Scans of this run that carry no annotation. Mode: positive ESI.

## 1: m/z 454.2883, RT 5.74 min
strong (>30%): 313.2636 454.2884
medium (5-30%): 154.9881 216.0463 282.2660 314.2666 393.2330 436.2769 437.2821
weak (<5%): 229.0333 315.2718

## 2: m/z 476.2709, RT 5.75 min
strong (>30%): 433.2261 476.2719
medium (5-30%): 120.9418 194.9874 313.2615 314.2556 353.2626 415.2153 434.2316 449.1824 473.3384
weak (<5%): 131.0645 162.1137 176.9710 189.1481 313.2288 366.2804 413.3181 416.2083 459.3845 473.2716 474.3431

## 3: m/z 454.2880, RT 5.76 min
strong (>30%): 313.2630 454.2878
medium (5-30%): 154.9883 282.2657 314.2673 393.2346 436.2776 437.2815
weak (<5%): 98.9550 142.0013 173.0010 198.0353 216.0464 229.0298 315.2655 394.2381

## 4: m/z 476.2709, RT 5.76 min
strong (>30%): 433.2297 476.2696
medium (5-30%): 120.9410 127.0868 163.9857 194.9848 313.2691 339.2769 414.3160 415.2204 434.2358 449.1910 461.3230 473.2903 473.3495
weak (<5%): 149.0734 165.0697 314.2709 335.2438 394.3223 413.3320 474.3151

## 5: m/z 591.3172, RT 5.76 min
strong (>30%): 180.0827 299.1259
medium (5-30%): 271.1296 300.1312 305.1762 591.3179
weak (<5%): 148.0431 181.0850 212.1124 225.0884 239.1027 257.1420 283.0926 301.1397 306.1814 470.2616 489.1422 533.3627 589.3375

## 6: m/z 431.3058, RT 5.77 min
strong (>30%): 145.0375 326.2589 413.2964 431.3069
medium (5-30%): 106.0218 116.0063 147.0938 163.0507 255.1965 280.2498 287.1917 298.2622 327.2596 345.1595 395.2801 397.3022 414.3000 415.3091 429.1560 429.2621
weak (<5%): 107.0242 429.2973

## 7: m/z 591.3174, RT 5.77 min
strong (>30%): 180.0816 299.1284
medium (5-30%): 271.1299 300.1295 305.1743 306.1746 591.3140
weak (<5%): 114.0301 181.0838 184.0932 211.1074 212.0744 212.1131 225.0871 239.1023 240.1167 269.1113 272.1378 301.1323 464.2137 551.1379 589.3905

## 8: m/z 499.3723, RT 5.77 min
strong (>30%): 184.0540 499.3719
medium (5-30%): 469.3650 496.3387 497.3279
weak (<5%): 124.9745 140.0458 144.0189 198.9556 215.1658 223.1543 224.0743 275.0096 325.2639 327.7064 338.3075 385.2984 415.3168 443.3135 470.3611 480.2898 497.2793

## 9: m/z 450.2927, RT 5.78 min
strong (>30%): 278.2721 313.2635 450.2939
medium (5-30%): 98.9532 128.0086 142.0025 154.9910 161.1102 282.2683 296.2804 297.2854 363.7466 366.2569 376.2603 434.3051 436.2786 448.3781
weak (<5%): 85.0358 124.0609 145.0829 173.0044 273.9844

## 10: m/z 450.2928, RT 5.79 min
strong (>30%): 278.2723 313.2609 450.2942
medium (5-30%): 97.0725 118.8939 173.0031 173.1059 201.0322 282.2698 296.2854 297.2902 313.2208 366.2503 393.2336 399.3175 432.2784 435.2730 436.2759 448.3024
weak (<5%): 121.0724 136.9057 194.9872

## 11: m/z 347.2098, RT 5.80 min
strong (>30%): 347.2096
medium (5-30%): 114.0453 129.0801 133.0772 157.0997 185.0933 189.1466 195.2144 197.1005 202.0666 219.1208 233.8585 242.0477 245.1776 265.1139 271.1663 278.1101 311.1830 328.2682 345.1977 345.2297 345.3119

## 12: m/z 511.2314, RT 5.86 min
strong (>30%): 511.2302
medium (5-30%): 142.0025 378.1730 379.1824 393.2000 452.2154 453.2206
weak (<5%): 352.3323 363.1526 377.1694 380.1861 381.1834 391.1799 392.1893 394.2044 395.2105 407.2145 437.1906 438.1975 451.2057 493.2242 509.2392

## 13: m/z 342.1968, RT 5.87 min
strong (>30%): 135.0189 342.1977
medium (5-30%): 86.0652 109.0740 131.0285 138.0674 161.0425 199.0919 220.1494 229.0990 257.8042 276.1764 283.2267 298.2943 312.1743 326.2559
weak (<5%): 123.0157 178.0488 253.0933 285.2829 303.6721 340.3184

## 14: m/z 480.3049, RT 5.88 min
strong (>30%): 339.2804 480.3071
medium (5-30%): 107.0570 121.0754 154.9873 159.0963 165.0673 171.0630 216.0512 308.2847 309.2844 340.2849 341.2869 443.3429 462.2971 477.2525
weak (<5%): 83.0558 93.0399 161.1106 207.1191 221.1316 431.2375

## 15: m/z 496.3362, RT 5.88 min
strong (>30%): 104.0790 184.0543 496.3365
medium (5-30%): 86.0649 124.9739 166.0411 258.0945 313.2663
weak (<5%): 154.9886 156.0576 185.0507 203.1220 216.0164 314.2674 325.2600 459.3462 478.3274 493.2643

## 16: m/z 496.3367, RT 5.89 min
strong (>30%): 184.0541 496.3365
medium (5-30%): 104.0796 124.9744
weak (<5%): 86.0658 105.0817 166.0391 185.0559 313.2650 325.2632 478.3283 479.3284 493.2357 493.2948

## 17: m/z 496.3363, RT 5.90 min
strong (>30%): 184.0532 496.3370
medium (5-30%): 104.0794 124.9737
weak (<5%): 86.0668 154.9878 166.0426 185.0583 313.2627 478.3228 479.3278

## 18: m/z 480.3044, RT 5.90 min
strong (>30%): 339.2800 480.3034
medium (5-30%): 98.9551 165.0728 216.0468 265.2366 308.2805 340.2863 341.2827 419.2465 462.2878 463.3020 477.2993 478.2605
weak (<5%): 95.0578 97.0746 111.0877 153.1050 352.2603 426.3332 443.3485 478.3422

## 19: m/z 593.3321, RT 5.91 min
strong (>30%): 180.0823 301.1419
medium (5-30%): 213.1210 242.1250 273.1451 302.1473 303.1519 305.1750 345.1701 593.3374
weak (<5%): 135.0526 211.1145 277.2032 299.1272 306.1835 321.2284 470.2613 590.3309 590.3874 591.3090 591.3777 591.4437

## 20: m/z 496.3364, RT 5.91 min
strong (>30%): 184.0540 496.3365
medium (5-30%): 104.0794 124.9748 478.3260
weak (<5%): 86.0660 105.0832 166.0413 185.0578 258.0965 313.2644 479.3288

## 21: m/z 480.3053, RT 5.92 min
strong (>30%): 339.2803 480.3037
medium (5-30%): 97.0746 165.0704 308.2822 340.2862 462.2939 463.2958 477.2345 478.3261
weak (<5%): 81.0404 83.0570 133.0754 147.0947 148.9928 157.0820 189.1085 217.1792 319.6570 333.2336 461.3144 477.3112

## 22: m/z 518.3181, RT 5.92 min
strong (>30%): 104.0781 459.2450 518.3211
medium (5-30%): 83.0541 86.0657 139.0249 147.0570 161.1193 184.0556 233.1384 279.2221 305.2254 313.2629 331.2198 377.3422 395.2210 460.2520 501.2758 502.4016 515.2775 515.3741 516.3090

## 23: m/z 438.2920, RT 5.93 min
strong (>30%): 266.2708 438.2921
medium (5-30%): 81.0354 114.0628 158.0615 160.0775 161.1085 165.0685 191.0869 267.2721 273.1635 274.2128 277.2043 284.2835 347.1747 364.2495 376.2605 401.2962 420.2824 421.3096 436.2901 436.3330

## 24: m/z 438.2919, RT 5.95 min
strong (>30%): 158.0598 160.0763 438.2924
medium (5-30%): 84.0510 95.0572 112.0491 114.0629 135.0910 137.0325 162.0567 177.1070 266.2682 267.2692 277.2016 278.2040 284.2875 285.2872 397.2580 419.3073 420.2851 436.2736 436.3215

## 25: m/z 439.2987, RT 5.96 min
strong (>30%): 114.0633 160.0757 266.2716 267.2764 439.2957
medium (5-30%): 95.0549 112.0533 116.0447 123.0961 145.0846 154.9849 158.0582 159.0586 161.0797 165.0701 177.1084 277.1998 278.2068 284.2823 420.2777 437.2291 437.3400

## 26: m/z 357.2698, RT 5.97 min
strong (>30%): 357.2713
medium (5-30%): 81.0396 83.0526 121.0775 133.0770 161.1117 175.1271 187.1295 189.1452 195.1174 201.1467 215.1610 216.1646 217.1783 221.1343 229.1810 261.1702
weak (<5%): 147.0939 247.1548 275.1834 339.2607 340.2251

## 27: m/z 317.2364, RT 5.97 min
strong (>30%): 298.2982 306.1742 317.2388
medium (5-30%): 81.0378 86.0304 95.0571 99.0514 109.0770 121.0390 135.0967 143.0557 150.9852 173.1079 216.1386 226.1396 247.1357 257.2140 268.2904 280.2288 299.3076 315.1692 315.2380

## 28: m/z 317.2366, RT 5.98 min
strong (>30%): 95.0565 298.3014 317.2355
medium (5-30%): 81.0016 97.0770 99.0527 119.0650 153.1054 189.0750 191.0926 215.1205 225.1050 233.8987 256.1431 263.2245 268.2883 279.2142 285.2316 300.2370 306.1830 306.6815 315.2590

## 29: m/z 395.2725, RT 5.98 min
strong (>30%): 317.2381
medium (5-30%): 81.0031 81.0383 99.0517 109.0754 121.0738 122.0010 149.1113 191.1575 318.2405 371.2014 393.2520 393.3419
weak (<5%): 95.0211 97.0366 131.0627 133.0761 153.1038 170.0817 205.1813 393.2939 395.2737

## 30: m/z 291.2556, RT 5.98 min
strong (>30%): 121.0747 135.0910 177.1425 289.1732 291.2573
medium (5-30%): 81.0388 83.0523 93.0401 97.0717 98.9467 107.0611 109.0737 122.0734 125.0711 137.1082 160.1654 163.1245 182.0773 191.1610 201.1460 209.0021 233.2095

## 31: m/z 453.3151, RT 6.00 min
strong (>30%): 453.3140
medium (5-30%): 95.0560 97.0700 115.0096 154.9907 155.9970 191.1602 229.0353 282.2691 313.2640 451.3024
weak (<5%): 98.9552 128.0796 168.0759 174.0916 176.0382 285.1107 381.2585 393.2269 428.3119 438.3232 451.2607

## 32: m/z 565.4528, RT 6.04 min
strong (>30%): 359.2861 360.2895
medium (5-30%): 121.0757 135.0930 149.1095 163.1275 177.1430 181.1016 195.1200 209.1357 249.1714 323.2648 341.2749
weak (<5%): 109.0746 161.1134 191.1591 223.1535 245.2088 263.1878 324.2705 342.2808 377.2974

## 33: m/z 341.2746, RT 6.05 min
strong (>30%): 135.0196 323.2647 341.2740
medium (5-30%): 85.0345 86.0662 105.0427 107.0585 109.0734 112.0516 119.0605 135.0931 145.0779 147.0952 149.1113 177.1079 187.1315 199.1286 203.1658 213.1467 241.1812 284.2385 324.2705

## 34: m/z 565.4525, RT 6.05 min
strong (>30%): 359.2856
medium (5-30%): 95.0564 135.0916 149.1111 159.0728 163.1298 177.1085 177.1424 188.0491 205.0772 209.1338 237.1720 323.2614 341.2727 342.2729 360.2914 545.3681 563.3771
weak (<5%): 178.1470 203.1622 223.1550 249.1737

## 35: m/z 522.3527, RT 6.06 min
strong (>30%): 104.0793 184.0544 522.3517
medium (5-30%): 86.0652 124.9734 185.0575
weak (<5%): 105.0809 141.0434 166.0410 247.0887 339.2755 504.3392 505.3507

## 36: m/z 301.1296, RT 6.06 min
strong (>30%): 301.1302
medium (5-30%): 130.9786 226.1187 251.1308 254.2717 299.3393
weak (<5%): 75.0104 80.0185 81.0443 109.0384 121.0766 193.1406 205.0757 210.0699 269.0472 270.9207 271.1285 284.2609 290.1455 294.1621 299.1242 299.2182

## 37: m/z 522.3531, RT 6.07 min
strong (>30%): 104.0792 184.0538 522.3534
medium (5-30%): 124.9750 166.0410 185.0558 239.1164 275.1414
weak (<5%): 153.1048 257.1315 339.2822 340.2881 457.3122 504.3412 505.3523 519.3278

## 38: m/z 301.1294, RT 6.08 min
strong (>30%): 301.1291
weak (<5%): 83.0538 84.0475 110.9942 116.9604 117.0472 121.0759 172.9952 201.1727 203.1213 205.1028 213.0021 249.0982 254.2711 258.1405 275.1364 276.1444 278.1580 297.0552 299.0925 299.2658 299.3368

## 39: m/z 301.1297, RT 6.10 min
strong (>30%): 301.1299
weak (<5%): 75.0116 90.0226 109.0748 121.0794 179.0881 199.0939 205.1000 219.1271 231.1214 232.1256 244.1376 246.1451 247.2231 253.0533 254.2771 257.1396 261.0993 275.1360 299.1297 299.2628 299.3369

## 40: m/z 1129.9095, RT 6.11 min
strong (>30%): 359.2860
medium (5-30%): 195.1196 249.1704 323.2628 341.2740 360.2893 735.5954 753.6060 754.6094
weak (<5%): 135.0923 149.1098 163.1264 177.1438 181.1027 209.1366 223.1528 245.2115 263.1867 342.2776 361.2931 736.5983 755.6127

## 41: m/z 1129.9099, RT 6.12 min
strong (>30%): 359.2865 360.2895 753.6066
medium (5-30%): 149.1098 195.1195 249.1703 323.2628 341.2747 735.5965 736.5998 754.6104 755.6141
weak (<5%): 135.0926 163.1269 177.1437 181.1026 209.1365 223.1528 245.2119 263.1868 342.2777 361.2924

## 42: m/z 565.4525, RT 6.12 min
strong (>30%): 359.2867 360.2893
medium (5-30%): 135.0926 149.1100 163.1279 195.1192 249.1719 263.1870 323.2637 341.2736
weak (<5%): 121.0762 151.0902 169.1045 181.1035 189.1452 191.1604 209.1356 223.1524 235.1543 245.2122 342.2769 361.2949

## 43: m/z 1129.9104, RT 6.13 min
strong (>30%): 359.2865 360.2895 753.6069
medium (5-30%): 195.1193 249.1704 263.1866 323.2630 341.2746 735.5961 736.5999 754.6108 755.6138
weak (<5%): 135.0926 149.1097 163.1269 177.1438 181.1025 209.1364 223.1533 245.2118 342.2776 361.2927

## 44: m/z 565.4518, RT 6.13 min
strong (>30%): 359.2857
medium (5-30%): 135.0931 149.1093 163.1277 195.1205 209.1351 249.1697 263.1882 323.2617 341.2761 360.2886
weak (<5%): 121.0752 177.1444 181.1035 191.1602 205.1415 217.1790 223.1533 231.1940 245.2105 342.2796 361.2947

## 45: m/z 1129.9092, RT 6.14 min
strong (>30%): 359.2862 753.6063
medium (5-30%): 323.2628 341.2746 360.2895 735.5955 736.5995 754.6096 755.6129
weak (<5%): 149.1098 163.1269 177.1439 195.1196 209.1366 223.1531 245.2115 249.1702 263.1872 342.2780 361.2925 717.5850

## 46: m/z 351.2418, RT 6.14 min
strong (>30%): 351.2425
weak (<5%): 97.0715 107.0587 111.0950 123.0592 159.0966 160.1090 181.0359 191.1589 210.9278 219.0847 238.1771 247.1178 286.9262 298.2099 305.2057 305.2857 307.2964 308.2987 349.1693 349.2673 349.3098

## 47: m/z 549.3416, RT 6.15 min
strong (>30%): 257.1510
medium (5-30%): 180.0820 229.1538 258.1542 549.3436
weak (<5%): 199.1053 200.1118 214.1290 259.1578 305.1751

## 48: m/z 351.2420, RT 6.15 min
strong (>30%): 351.2422
medium (5-30%): 161.0737 291.9294
weak (<5%): 108.0540 115.0277 129.0659 135.0952 137.1013 147.0940 173.1144 193.0606 205.0652 209.0379 226.1312 265.0979 291.2191 292.1469 330.9280 331.2983 338.1899 342.1814 349.2635

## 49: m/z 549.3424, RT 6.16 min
strong (>30%): 257.1509
medium (5-30%): 180.0822 229.1536 258.1540 549.3423
weak (<5%): 199.1032 305.1763

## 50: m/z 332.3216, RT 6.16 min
strong (>30%): 119.0597 332.3216
medium (5-30%): 120.0634 212.2194
weak (<5%): 91.0248 117.0417 213.2270 214.2365 330.3327

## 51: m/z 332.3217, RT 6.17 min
strong (>30%): 119.0594 332.3220
medium (5-30%): 120.0628 212.2202
weak (<5%): 91.0263 115.0296 117.0429 213.2221 214.2385

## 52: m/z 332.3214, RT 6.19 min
strong (>30%): 119.0600 332.3220
medium (5-30%): 120.0632 212.2195
weak (<5%): 91.0237 117.0440 213.2255 214.2387 312.3168 330.3230

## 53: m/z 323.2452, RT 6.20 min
strong (>30%): 81.0383 95.0560 99.0167 109.0743 123.0902 137.1112 163.1266 191.1623 193.1768 305.2369 323.2481
medium (5-30%): 97.0718 107.0584 111.0906 135.0938 147.0933 149.1118 159.0965 194.1827 195.1220 209.1371 235.1546

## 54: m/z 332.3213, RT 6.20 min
strong (>30%): 119.0594 332.3214
medium (5-30%): 117.0436 120.0649 212.2207
weak (<5%): 91.0245 213.2257 214.2338

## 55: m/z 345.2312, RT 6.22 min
strong (>30%): 345.2315
medium (5-30%): 76.0086 139.0148 326.2642
weak (<5%): 76.9757 79.0203 85.0714 97.0715 123.0945 124.9995 136.9045 159.0250 159.0550 249.0921 251.2247 260.1753 279.2220 306.1470 306.1971 327.2257 343.1981 343.2904

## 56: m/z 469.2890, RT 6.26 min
strong (>30%): 154.9884 229.0321
medium (5-30%): 83.0539 95.0589 97.0716 98.9551 111.0903 173.0014 395.2501 467.3083 469.2856
weak (<5%): 85.0719 125.1080 139.1225 156.9932 208.1141 239.2173 297.2552 307.1962 413.3853 427.3098 454.3302

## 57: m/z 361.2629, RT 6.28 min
strong (>30%): 361.2639
medium (5-30%): 109.0748 283.2522 359.2432
weak (<5%): 85.0713 110.0781 111.1009 123.0862 135.0624 148.9976 149.1081 153.0743 175.1112 188.1320 210.1162 225.0072 247.2271 292.2826 323.2560 339.2173 358.2230 359.2913

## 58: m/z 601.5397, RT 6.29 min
strong (>30%): 283.2508
medium (5-30%): 247.2272 265.2391 266.2424 284.2548
weak (<5%): 121.0754 125.0707 135.0923 139.0888 149.1102 153.1051 157.1001 163.1266 167.1226 171.1170 177.1433 181.1393 185.1333 199.1515 213.1677 248.2303 285.2577

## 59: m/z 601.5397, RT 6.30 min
strong (>30%): 283.2513
medium (5-30%): 247.2276 265.2392 266.2423 284.2548
weak (<5%): 85.0706 121.0754 135.0924 139.0878 149.1098 153.1051 163.1268 167.1222 171.1176 177.1440 181.1392 185.1347 195.1561 199.1516 213.1686 248.2308 285.2580

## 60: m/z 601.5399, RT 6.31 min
strong (>30%): 283.2513
medium (5-30%): 247.2276 265.2393 266.2435 284.2547
weak (<5%): 85.0710 121.0756 125.0710 135.0928 139.0882 149.1098 153.1051 157.1013 163.1266 167.1227 171.1176 177.1441 181.1390 195.1561 199.1511 213.1678 248.2309

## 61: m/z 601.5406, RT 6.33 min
strong (>30%): 265.2396 283.2511
medium (5-30%): 247.2285 266.2430 284.2546
weak (<5%): 143.0837 157.1004 171.1184 185.1348 199.1513 213.1687 227.1854

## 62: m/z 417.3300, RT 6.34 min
strong (>30%): 137.0358 417.3304
medium (5-30%): 138.0417 177.0718 207.0844 399.3183
weak (<5%): 97.0716 121.0743 151.0527 161.0748 163.0549 179.0888 189.0735 191.0873 203.0918 208.0888 217.1033 351.2457 357.2140

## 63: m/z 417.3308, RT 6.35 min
strong (>30%): 137.0357 417.3305
medium (5-30%): 138.0397 189.0714 203.0905 207.0841 399.3154
weak (<5%): 95.0568 97.0716 111.0901 123.0895 125.1082 151.0519 163.0549 175.0543 177.0722 178.0721 191.0859 217.1064 293.2713 400.3224 415.3313

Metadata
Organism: Homo sapiens
Mass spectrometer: maXis
Run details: treatment: storage in 95% ethanol; material: feces on swab
Data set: 20200205 FecalKit LCMS Evaluation
Keywords: fecal, swabs
